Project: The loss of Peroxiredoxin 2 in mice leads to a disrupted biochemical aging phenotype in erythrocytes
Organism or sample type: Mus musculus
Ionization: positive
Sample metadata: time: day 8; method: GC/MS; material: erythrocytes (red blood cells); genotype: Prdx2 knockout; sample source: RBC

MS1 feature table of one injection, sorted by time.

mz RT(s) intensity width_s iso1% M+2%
315.3 883 1.6e5 2 - -
60.1 883 1.5e5 2 - -
297.3 883 1.3e5 1 - -
298.3 883 1.2e5 1 - -
240.2 883 1.2e5 2 - -
236.2 883 1.2e5 2 - -
285.4 883 1.1e5 1 - -
270.4 883 9.9e4 2 - -
415.1 883 9.8e4 4 - -
52.1 883 9.0e4 1 - -
338.2 883 7.4e4 2 - -
266.2 883 6.6e4 2 - -
346.3 883 6.4e4 2 - -
318.4 883 6.1e4 2 - -
429.3 884 1.7e5 3 - -
102.1 884 1.4e5 3 - -
230.7 884 1.3e5 2 - -
430.6 884 1.3e5 2 - -
224.2 884 9.2e4 2 - -
269.1 884 8.4e4 3 - -
295.3 885 6.4e4 3 - -
343.3 885 6.4e4 1 - -
96.9 885 8.6e4 4 - -
266.1 885 6.6e4 2 - -
339.8 885 6.4e4 2 - -
179.1 885 6.1e4 2 - -
195.4 885 5.8e4 3 - -
327.8 886 7.9e4 2 - -
194.0 887 6.3e4 2 - -
428.9 887 1.3e5 7 - -
67.1 887 6.0e4 4 - -
145.4 888 9.2e4 2 - -
248.7 888 6.1e4 2 - -
399.0 888 6.7e4 1 - -
217.4 888 6.1e4 2 - -
268.1 888 6.4e4 1 - -
279.7 888 6.2e4 4 - -
69.4 888 5.9e4 3 - -
417.3 889 6.1e4 1 - -
279.1 889 5.9e4 7 - -
